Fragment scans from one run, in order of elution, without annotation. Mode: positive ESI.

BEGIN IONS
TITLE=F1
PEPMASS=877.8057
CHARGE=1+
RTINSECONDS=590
576.482 24
577.436 492
578.451 999
579.701 21
603.449 268
604.407 618
860.577 239
END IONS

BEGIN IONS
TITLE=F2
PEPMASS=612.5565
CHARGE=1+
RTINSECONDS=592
313.230 664
339.338 536
341.408 135
354.951 603
356.109 284
357.046 999
367.334 86
577.458 570
594.845 145
595.528 388
END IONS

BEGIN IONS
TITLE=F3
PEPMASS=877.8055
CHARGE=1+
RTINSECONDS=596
576.546 22
577.450 580
578.436 999
580.514 29
603.545 302
604.544 562
859.814 36
860.689 219
END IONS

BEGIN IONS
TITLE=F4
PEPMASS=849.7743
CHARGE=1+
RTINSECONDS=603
549.316 298
550.400 519
551.474 188
552.524 246
575.494 510
576.469 999
577.496 265
578.480 444
604.518 67
832.462 260
END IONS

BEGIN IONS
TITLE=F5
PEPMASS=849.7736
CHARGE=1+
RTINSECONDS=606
549.382 222
550.411 551
551.559 100
552.530 235
575.404 545
576.400 999
577.431 317
578.568 594
604.490 28
832.721 189
END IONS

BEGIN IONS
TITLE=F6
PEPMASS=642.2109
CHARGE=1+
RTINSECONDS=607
223.168 155
341.209 100
342.249 87
355.059 751
367.335 107
369.292 245
370.939 584
444.948 443
592.651 999
607.135 94
END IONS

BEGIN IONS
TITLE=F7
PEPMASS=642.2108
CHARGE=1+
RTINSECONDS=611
207.178 78
223.187 114
341.267 194
342.352 188
354.984 914
369.198 121
370.907 753
444.749 273
592.647 999
607.091 81
END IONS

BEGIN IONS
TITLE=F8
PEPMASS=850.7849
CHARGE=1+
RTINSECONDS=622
550.516 42
551.446 323
552.508 21
575.515 34
576.407 80
577.413 999
578.506 41
579.533 45
791.343 52
833.540 101
END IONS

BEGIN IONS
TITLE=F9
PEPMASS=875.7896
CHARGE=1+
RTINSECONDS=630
575.400 266
576.507 749
577.604 242
578.471 417
601.552 304
602.550 472
604.565 175
816.684 49
840.502 79
858.598 999
END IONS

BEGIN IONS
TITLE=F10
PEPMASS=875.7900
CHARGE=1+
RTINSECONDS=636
575.568 404
576.504 529
577.343 142
578.516 323
601.541 387
602.590 815
604.578 150
788.410 191
840.675 148
858.616 999
END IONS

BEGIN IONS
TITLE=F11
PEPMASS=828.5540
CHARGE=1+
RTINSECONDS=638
184.187 187
542.251 78
571.515 74
644.407 127
645.561 121
759.651 80
767.196 67
768.291 999
769.328 322
810.411 159
END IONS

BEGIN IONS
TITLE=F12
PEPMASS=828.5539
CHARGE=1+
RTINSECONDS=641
184.230 72
500.396 69
550.358 133
644.576 161
645.358 51
741.338 58
759.911 86
768.379 999
769.470 277
809.455 78
END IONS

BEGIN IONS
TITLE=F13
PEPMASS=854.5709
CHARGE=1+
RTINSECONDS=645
526.420 247
550.426 87
552.647 85
568.341 101
579.461 197
580.552 224
591.339 82
766.521 81
767.389 145
786.283 999
END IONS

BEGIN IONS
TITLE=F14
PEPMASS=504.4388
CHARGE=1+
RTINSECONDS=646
281.067 102
281.983 164
327.298 44
328.269 103
329.242 104
341.273 85
342.209 650
343.283 426
436.935 85
486.382 999
END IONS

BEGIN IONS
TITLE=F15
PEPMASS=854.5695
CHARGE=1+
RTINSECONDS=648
526.311 477
550.381 242
551.519 265
552.309 187
568.298 449
578.492 181
579.499 323
580.461 713
786.406 999
794.360 260
END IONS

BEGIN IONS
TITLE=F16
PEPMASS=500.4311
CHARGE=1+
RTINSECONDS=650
201.165 378
339.179 407
465.294 768
482.724 628
483.300 999
END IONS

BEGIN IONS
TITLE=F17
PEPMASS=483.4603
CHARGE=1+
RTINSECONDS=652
201.119 113
283.069 28
339.228 199
414.912 32
465.285 999
END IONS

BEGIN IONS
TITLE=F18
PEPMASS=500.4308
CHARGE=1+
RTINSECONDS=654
201.177 232
339.372 199
465.291 458
482.006 23
483.125 999
END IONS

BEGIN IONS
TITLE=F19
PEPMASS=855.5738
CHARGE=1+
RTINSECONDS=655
526.427 221
527.423 161
550.214 159
551.421 115
568.458 128
569.459 230
768.509 168
786.572 154
787.436 999
837.555 119
END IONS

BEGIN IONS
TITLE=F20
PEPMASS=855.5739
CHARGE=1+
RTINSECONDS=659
303.016 209
526.405 315
527.404 167
551.337 164
568.405 325
569.243 183
599.523 395
786.458 183
787.373 999
795.488 139
END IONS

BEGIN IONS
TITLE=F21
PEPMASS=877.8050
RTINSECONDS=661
575.440 34
576.425 37
577.457 638
578.454 999
580.464 35
603.453 389
604.472 627
818.348 156
859.567 60
860.631 305
END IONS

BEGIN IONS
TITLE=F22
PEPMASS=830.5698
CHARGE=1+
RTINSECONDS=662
208.044 328
520.308 256
526.284 533
550.341 390
605.351 254
645.514 999
685.353 188
742.448 238
743.355 639
770.462 382
END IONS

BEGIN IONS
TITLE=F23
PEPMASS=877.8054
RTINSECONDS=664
575.513 24
576.406 30
577.458 688
578.483 999
579.578 31
603.472 432
604.454 730
694.507 28
818.297 169
860.560 296
END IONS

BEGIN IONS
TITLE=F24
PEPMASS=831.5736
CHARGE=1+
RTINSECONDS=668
208.157 405
502.357 435
526.219 759
544.342 509
550.395 526
645.444 999
646.515 425
733.727 402
743.421 988
744.489 425
END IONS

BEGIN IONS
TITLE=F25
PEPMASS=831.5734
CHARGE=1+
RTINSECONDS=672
520.221 635
521.273 289
526.278 629
544.357 396
550.236 999
645.502 676
646.560 456
647.571 337
743.382 946
744.432 400
END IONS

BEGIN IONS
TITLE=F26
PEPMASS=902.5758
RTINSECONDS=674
575.611 77
577.458 97
579.639 52
601.584 228
602.494 421
603.448 999
604.533 227
605.720 125
884.871 342
885.601 170
END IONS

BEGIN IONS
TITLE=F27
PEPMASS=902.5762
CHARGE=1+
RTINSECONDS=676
578.549 45
601.428 260
601.942 66
602.496 409
603.523 999
604.643 72
605.622 62
629.764 51
884.761 330
885.675 326
END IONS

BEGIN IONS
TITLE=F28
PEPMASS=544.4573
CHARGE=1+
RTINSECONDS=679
271.018 586
314.321 108
327.223 177
355.206 999
417.944 105
439.317 136
446.344 625
476.110 187
509.374 559
526.484 390
END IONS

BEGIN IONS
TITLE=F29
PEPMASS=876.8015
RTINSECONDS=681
576.475 47
577.433 999
578.530 34
579.567 36
602.465 44
603.430 614
693.391 38
817.283 206
841.697 24
859.580 360
END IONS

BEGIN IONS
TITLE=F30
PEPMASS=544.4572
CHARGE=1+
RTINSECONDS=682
207.909 157
264.307 999
271.167 183
355.315 624
397.171 188
446.490 530
467.546 93
471.451 111
509.417 442
526.360 424
END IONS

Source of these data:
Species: Mus musculus
Mass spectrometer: LTQ-FT Thermo Scientific
Run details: method: phospholipid positive mode LC-MS, FT-ICR; genotype: wild type; material: hepatocyte lipid droplets; treatment: fed high-fat diet
Data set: MetaboLights MTBLS26 - GNPS Lipidomic analysis of lipid droplets from murine hepatocytes reveals distinct signatures for nutritional stress.
